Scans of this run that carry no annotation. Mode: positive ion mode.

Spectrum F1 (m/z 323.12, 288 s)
121.9766=0.031
192.1088=0.082
193.0842=0.037
249.0984=0.036
259.2042=0.041
261.1241=0.069
262.9838=0.052
276.9909=0.120
278.0979=0.048
279.0622=0.101
286.9760=0.095
293.1165=0.135
295.0903=0.058
304.1878=0.047
305.0780=1.000
306.1533=0.105
313.7493=0.034

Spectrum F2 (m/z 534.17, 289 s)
461.9362=0.039
470.1602=0.050
472.1349=0.058
473.1755=0.052
480.7676=0.087
486.0745=0.030
486.9600=0.046
487.7835=0.053
489.2813=0.086
490.2491=0.165
493.1947=0.031
497.1037=0.031
498.2509=0.194
499.0350=0.257
501.3702=0.032
502.0466=0.037
503.2980=0.033
504.1310=0.082
505.2164=0.060
510.5132=0.040
515.1542=0.201
516.1573=1.000
517.1835=0.451

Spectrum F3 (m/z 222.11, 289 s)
87.9331=0.036
129.9583=0.047
136.0674=0.031
147.9503=0.276
150.0647=0.035
161.9728=0.075
162.9396=0.047
164.1657=0.076
164.9799=0.031
176.0586=0.361
176.9619=0.030
178.1256=0.115
178.9668=0.035
179.9942=0.143
193.0530=0.049
194.0788=0.147
203.2256=0.060
204.0644=1.000
205.0276=0.122
207.1110=0.097
222.1108=0.638

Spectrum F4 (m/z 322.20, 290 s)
121.9770=0.112
123.0165=0.103
136.0360=0.044
192.0870=0.598
207.9971=0.042
258.1280=0.047
260.1958=0.051
262.1588=0.050
276.0492=0.167
277.0731=0.053
278.0787=0.109
279.2159=0.035
286.1163=0.083
287.0520=0.040
292.0840=0.059
294.1175=0.154
304.1012=1.000
305.0626=0.217

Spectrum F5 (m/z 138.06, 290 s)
71.9593=0.053
81.9566=0.075
83.0605=0.032
92.8860=0.032
94.8788=0.067
95.8904=1.000
96.9631=0.160
98.1361=0.057
109.0511=0.096
109.9635=0.778
111.1372=0.244
119.8537=0.384
121.0869=0.234
123.0032=0.068

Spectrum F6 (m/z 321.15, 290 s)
192.2006=0.035
232.0009=0.036
234.2051=0.032
259.1717=0.061
260.8748=0.100
262.0182=0.041
275.0653=0.117
276.1597=0.070
277.0199=0.163
279.1497=0.031
285.1026=0.061
289.1127=0.032
291.1884=0.233
293.0403=0.106
303.0864=1.000
303.9917=0.184

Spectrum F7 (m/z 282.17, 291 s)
182.0790=0.051
208.2247=0.033
220.1478=0.074
222.1663=0.247
236.0884=0.188
237.2081=0.061
238.1323=0.118
240.1253=0.059
246.0752=0.106
247.0182=0.039
250.1722=0.032
252.1123=0.114
253.1630=0.030
253.9909=0.071
263.0521=0.036
264.1091=1.000
264.9478=0.155

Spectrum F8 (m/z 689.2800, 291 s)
259.1977=0.035
303.1780=0.049
335.1579=0.035
364.8969=0.034
404.3073=0.037
413.1680=0.054
459.0892=0.040
502.0469=0.033
546.1357=0.043
563.9642=0.036
589.1441=0.052
591.0996=0.056
599.3953=0.059
600.8402=0.041
608.1624=0.041
627.1977=0.044
635.3336=0.101
643.2815=0.089
645.0304=0.165
645.7484=0.078
646.4031=0.098
650.3770=0.058
653.1556=0.232
654.1730=0.107
659.1665=0.039
670.2441=0.086
671.0652=1.000
672.1826=0.334

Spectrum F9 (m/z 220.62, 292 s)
121.1178=0.036
123.0177=0.049
124.0521=0.061
136.0167=0.034
146.9746=0.033
149.0621=0.037
151.0356=0.078
151.9847=0.037
159.0202=0.044
160.0335=0.088
161.0074=0.035
162.0009=0.071
163.0584=0.090
163.9125=0.080
165.1005=0.062
174.0809=0.296
175.0243=0.171
176.1152=0.171
177.0793=0.186
178.0261=0.257
179.0630=0.170
184.0197=0.038
185.2277=0.030
188.1145=0.073
190.2266=0.039
190.9738=0.077
192.1103=0.275
193.0550=0.176
202.0498=1.000
203.0254=0.929
204.0781=0.133
204.9795=0.107
211.7604=0.032

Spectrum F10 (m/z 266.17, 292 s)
152.0078=0.036
180.1801=0.161
181.1485=0.056
198.0171=0.221
204.2023=0.053
206.0728=0.068
208.2015=0.042
220.1104=0.156
222.1503=0.107
230.1999=0.070
236.1738=0.034
238.1009=0.093
248.1143=1.000
248.9942=0.135

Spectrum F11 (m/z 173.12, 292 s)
83.9561=0.136
112.8908=0.040
124.9858=0.036
126.9071=0.072
128.0111=0.049
129.0635=0.031
131.8642=0.281
140.8795=0.037
145.0007=0.046
154.9926=1.000

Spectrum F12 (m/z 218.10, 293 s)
118.0240=0.038
126.0103=0.105
129.9401=0.059
138.1630=0.083
140.0676=0.072
146.0807=0.053
155.9582=0.049
157.9819=0.150
159.1108=0.065
159.9942=0.059
161.0513=0.032
162.0366=0.046
167.9316=0.432
171.9493=0.293
173.0118=0.119
174.0684=0.169
176.0232=0.178
182.0750=0.093
183.0593=0.096
185.9683=0.284
188.9008=0.043
190.0641=0.181
199.9728=1.000
201.0346=0.167
203.0452=0.674
209.2491=0.033

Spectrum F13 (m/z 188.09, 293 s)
83.9982=0.036
109.9756=0.031
114.0899=0.049
124.1399=0.037
126.0830=0.133
127.9263=0.035
129.0737=0.036
141.9873=0.243
143.9890=0.074
146.0629=0.065
152.0868=0.064
156.0040=0.068
159.9653=0.110
170.0088=1.000
171.0271=0.080
179.1061=0.038

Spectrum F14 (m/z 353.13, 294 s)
291.1019=0.056
292.0976=0.036
293.1255=0.038
294.0765=0.035
307.0877=0.122
308.1995=0.048
309.1338=0.113
317.0496=0.123
321.1470=0.071
323.0414=0.061
334.1363=0.155
335.0874=1.000
336.0520=0.141

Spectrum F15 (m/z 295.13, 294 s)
220.9794=0.037
223.2595=0.034
233.0912=0.141
234.0566=0.044
235.0568=0.042
248.1626=0.054
249.0366=0.212
250.1571=0.081
251.1271=0.277
253.1059=0.031
259.0363=0.125
260.2082=0.037
265.1725=0.073
267.1391=0.122
276.1895=0.187
277.0373=1.000
278.0333=0.116

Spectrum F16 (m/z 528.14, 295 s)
370.1360=0.033
401.2035=0.031
407.1700=0.035
448.0536=0.034
464.0770=0.051
465.1123=0.037
466.0683=0.064
474.2278=0.045
474.8922=0.042
482.1088=0.101
483.2369=0.094
484.1245=0.081
492.1397=0.201
493.0705=0.184
498.3541=0.055
499.2077=0.050
509.2104=0.152
510.0268=1.000
511.1304=0.396
518.6796=0.065

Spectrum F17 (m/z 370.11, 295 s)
306.0212=0.030
309.0311=0.047
310.1200=0.048
323.0659=0.031
324.0285=0.113
325.1756=0.044
326.1732=0.100
333.1578=0.041
334.0909=0.142
335.0420=0.062
340.2046=0.045
342.2372=0.033
351.1241=0.291
352.1061=1.000
353.0200=0.243
361.2133=0.032

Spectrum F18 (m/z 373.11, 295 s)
309.1310=0.033
310.2016=0.036
311.0997=0.045
325.8925=0.043
327.0050=0.123
328.1371=0.037
329.0766=0.093
330.1118=0.043
335.9442=0.056
337.0768=0.161
342.1992=0.035
343.1470=0.035
345.0773=0.033
354.0956=0.416
355.0629=1.000
356.1062=0.283

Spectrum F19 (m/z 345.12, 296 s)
180.0642=0.033
227.1505=0.030
270.0962=0.036
281.0216=0.033
283.1617=0.060
285.1751=0.040
286.1959=0.041
298.2303=0.057
299.1202=0.201
300.1072=0.074
301.1765=0.153
301.9978=0.032
308.2833=0.049
309.1032=0.177
310.1274=0.049
313.0426=0.031
315.1859=0.105
326.1609=0.234
327.0278=1.000
328.0526=0.286
335.7762=0.047

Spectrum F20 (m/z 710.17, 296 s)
309.1496=0.066
314.2514=0.057
366.1559=0.059
384.2178=0.042
398.6856=0.064
413.3419=0.053
426.0118=0.045
433.3219=0.062
448.0704=0.043
472.8842=0.043
478.4218=0.066
480.8283=0.043
489.9915=0.051
552.3109=0.092
566.0549=0.045
570.0680=0.042
604.0624=0.050
610.8221=0.069
634.9912=0.075
645.3694=0.050
646.3527=0.205
648.2144=0.120
650.3542=0.054
662.0375=0.047
664.1829=0.131
665.3119=0.056
666.2814=0.145
674.0637=0.085
674.5781=0.122
675.1035=0.081
678.3182=0.064
679.2583=0.135
680.4438=0.066
691.2200=0.211
692.1355=1.000
692.8734=0.234

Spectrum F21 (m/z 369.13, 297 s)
295.0712=0.031
305.1247=0.033
307.1219=0.057
309.0718=0.037
323.0042=0.101
324.0636=0.045
325.1278=0.071
333.0767=0.167
339.1530=0.037
350.1935=0.217
351.1120=1.000
352.0904=0.219

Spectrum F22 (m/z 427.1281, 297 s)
363.0370=0.036
365.0442=0.044
367.1542=0.047
381.0424=0.162
382.1065=0.052
383.2261=0.118
391.0324=0.155
397.1498=0.033
398.9256=0.032
408.2515=0.221
409.1157=1.000
410.1219=0.190

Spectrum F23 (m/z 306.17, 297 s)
95.9596=0.051
204.0177=0.032
212.2267=0.042
214.0249=0.034
216.2196=0.030
218.1105=0.032
220.0460=0.108
230.2704=0.030
232.2059=0.061
234.0979=0.032
242.2166=0.035
243.0640=0.033
244.1393=0.107
245.0691=0.050
246.0913=0.084
247.1081=0.033
248.0726=0.034
250.2246=0.033
256.0603=0.037
260.1502=0.164
261.0552=0.083
262.0083=0.168
263.2245=0.070
264.1852=0.030
270.0816=0.074
270.9817=0.072
274.1025=0.264
276.2287=0.078
278.1739=0.138
287.0678=0.079
288.0978=1.000
289.0002=0.309

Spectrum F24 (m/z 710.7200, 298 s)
235.9433=0.032
328.3997=0.032
351.3250=0.034
384.0615=0.069
393.1480=0.044
414.0763=0.033
463.2827=0.054
467.3019=0.036
475.6575=0.035
492.2515=0.042
519.1027=0.057
532.1501=0.045
546.6532=0.054
555.5106=0.045
580.3217=0.032
586.3418=0.081
596.1963=0.043
604.2319=0.045
612.9519=0.092
628.0917=0.090
630.1092=0.118
631.4457=0.037
647.3683=0.069
648.1251=0.136
654.2265=0.077
664.6167=0.039
666.2043=0.122
667.1818=0.086
674.0981=0.086
674.8262=0.198
681.3975=0.075
692.1397=1.000
693.1884=0.578
694.0414=0.145
699.1572=0.223
701.6426=0.303

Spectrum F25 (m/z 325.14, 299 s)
261.0401=0.042
263.0740=0.057
265.0750=0.034
268.0874=0.433
269.0562=0.262
279.0802=0.098
280.0958=0.043
281.1288=0.096
282.1375=0.032
289.0989=0.139
295.2640=0.047
297.0151=0.055
307.1002=1.000
308.0726=0.141

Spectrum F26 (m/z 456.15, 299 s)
393.1031=0.046
394.2036=0.079
395.0633=0.040
402.1107=0.044
409.0914=0.032
410.0234=0.107
411.1695=0.117
412.1743=0.120
419.0695=0.049
420.0929=0.242
420.9369=0.200
426.1576=0.047
437.1776=0.499
438.0491=1.000
439.0888=0.464

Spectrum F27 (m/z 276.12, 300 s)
186.9771=0.045
190.0647=0.032
203.0208=0.031
205.1230=0.042
212.0666=0.039
214.1627=0.058
215.2294=0.037
216.0570=0.076
217.0799=0.064
230.1645=0.200
232.1160=0.271
233.1677=0.042
234.1174=0.035
240.0242=0.092
240.9989=0.052
246.0420=0.051
246.8776=0.047
248.1147=0.107
257.0397=0.043
258.0291=1.000
258.9805=0.213
266.7839=0.041

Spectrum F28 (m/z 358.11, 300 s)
294.1776=0.041
296.0419=0.047
297.1162=0.033
298.1816=0.049
311.1451=0.033
312.0779=0.096
313.1096=0.064
314.1293=0.084
315.0883=0.035
321.2892=0.045
322.0827=0.080
323.0980=0.083
330.1888=0.038
339.1136=0.210
340.0829=1.000
341.0872=0.293

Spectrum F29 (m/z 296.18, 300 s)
182.0995=0.037
222.2113=0.030
224.2217=0.034
232.0434=0.042
234.1759=0.034
236.0615=0.077
250.1198=0.152
251.0575=0.044
252.1397=0.073
253.1028=0.044
260.0833=0.083
261.1518=0.045
264.1008=0.034
266.1357=0.164
268.1075=0.051
277.1481=0.065
278.0239=1.000
279.0004=0.165

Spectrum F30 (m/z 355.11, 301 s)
291.0604=0.049
293.0016=0.046
295.1107=0.072
308.9975=0.121
310.0455=0.061
311.1034=0.097
318.9928=0.162
325.1412=0.057
327.1268=0.032
336.1530=0.180
337.1157=1.000
338.0355=0.179

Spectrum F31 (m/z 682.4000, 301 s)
276.3051=0.038
291.1375=0.063
294.2080=0.047
295.9794=0.108
367.1870=0.083
422.1736=0.038
425.0764=0.040
453.8969=0.039
455.5471=0.042
471.8161=0.035
484.6881=0.086
488.1922=0.079
531.3116=0.044
546.5983=0.046
551.9769=0.038
556.3268=0.051
566.8414=0.033
567.4717=0.048
568.2515=0.063
600.3534=0.034
607.4025=0.077
618.3737=0.042
620.2835=0.097
621.2225=0.081
622.3784=0.077
636.1459=0.105
637.6696=0.081
638.3195=0.075
639.2358=0.092
646.0181=0.075
647.0302=0.222
659.4708=0.058
664.0819=1.000
665.0121=0.322
672.8396=0.114
673.8300=0.048

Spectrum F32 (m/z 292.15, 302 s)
230.1117=0.035
232.0805=0.098
246.0922=0.089
247.1330=0.044
248.0989=0.099
256.1423=0.051
262.0551=0.032
264.1369=0.053
273.0996=0.047
274.1706=1.000
275.0628=0.183

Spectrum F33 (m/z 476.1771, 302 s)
287.0849=0.035
385.2634=0.038
388.0320=0.034
396.2076=0.050
412.3183=0.034
413.0948=0.110
414.3078=0.043
416.1905=0.045
422.9603=0.057
429.3007=0.034
430.1124=0.077
431.2020=0.129
432.2583=0.162
433.0945=0.047
439.2142=0.033
440.1452=0.184
440.9927=0.444
443.2688=0.058
445.2148=0.053
446.2097=0.099
448.3198=0.069
457.1777=0.365
458.1119=1.000
458.9586=0.538
467.7221=0.033

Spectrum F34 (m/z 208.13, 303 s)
102.9097=0.107
106.8764=0.036
121.9583=0.031
130.8794=1.000
147.9930=0.062
148.9364=0.446
150.0161=0.049
151.9993=0.048
161.9292=0.112
162.9274=0.035
164.0639=0.079
166.1156=0.078
178.0497=0.036
179.0348=0.034
180.0902=0.208
190.0726=0.829
191.1522=0.203
199.7952=0.037

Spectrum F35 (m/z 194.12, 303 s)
148.0683=1.000
165.9905=0.033
176.0135=0.268
177.0324=0.043

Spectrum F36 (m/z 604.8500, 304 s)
532.4272=0.038
541.9429=0.066
544.1969=0.061
551.2966=0.036
558.1043=0.040
559.5603=0.033
560.1759=0.143
561.2769=0.103
568.0705=0.094
569.0516=0.227
570.2330=0.031
571.8834=0.039
573.5026=0.047
574.3248=0.075
575.3557=0.038
586.0861=0.816
587.0490=1.000
588.0330=0.083

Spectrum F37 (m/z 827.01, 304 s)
242.0395=0.043
265.0132=0.050
298.2033=0.075
360.1555=0.046
361.8162=0.093
370.2143=0.061
373.1549=0.038
444.2140=0.071
446.1632=0.093
540.0902=0.066
575.2034=0.096
593.1652=0.045
605.2034=0.180
611.8214=0.072
627.4843=0.056
655.2841=0.039
672.2321=0.041
678.1611=0.042
687.2806=0.045
690.1177=0.056
752.4478=0.043
754.9257=0.040
763.2457=0.044
765.2601=0.072
767.0759=0.054
773.5185=0.054
780.7834=0.045
781.4813=0.046
783.1300=0.202
790.0574=0.091
791.0953=0.108
792.0126=0.073
796.9567=0.144
808.2168=1.000
808.9360=0.396
809.6940=0.198

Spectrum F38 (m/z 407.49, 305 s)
344.1673=0.073
345.1557=0.056
346.2615=0.084
361.1154=0.117
362.0924=0.107
363.0816=0.160
364.0484=0.073
371.0403=0.067
372.0633=0.072
377.1653=0.051
378.1984=0.041
379.1841=0.047
389.0623=1.000
390.1764=0.460
391.1347=0.031

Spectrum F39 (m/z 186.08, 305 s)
109.1110=0.039
112.0227=0.036
122.9915=0.039
125.9986=0.315
126.9721=0.083
130.0871=0.033
138.0902=0.041
140.0666=0.141
141.0006=0.036
142.0946=0.060
143.9298=0.190
150.1223=0.032
153.9440=0.034
157.8877=0.105
167.9888=1.000
169.0213=0.071

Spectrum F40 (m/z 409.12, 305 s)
345.1281=0.085
347.1698=0.089
349.1490=0.034
363.1315=0.167
364.0334=0.045
365.3144=0.154
373.0263=0.135
374.1279=0.033
379.2946=0.067
390.1955=0.146
391.1605=1.000
392.0391=0.154

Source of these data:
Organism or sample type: Ircinia campana
Instrument: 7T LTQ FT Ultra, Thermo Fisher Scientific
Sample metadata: material: seawater dissolved organic matter extract; method: reverse phase LC, positive ESI, FT-ICR; setting: near-shore hard bottom reef; treatment: inhalant reef water
Study: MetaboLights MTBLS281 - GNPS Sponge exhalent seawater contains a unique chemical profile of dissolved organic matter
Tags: Coral reef sea water
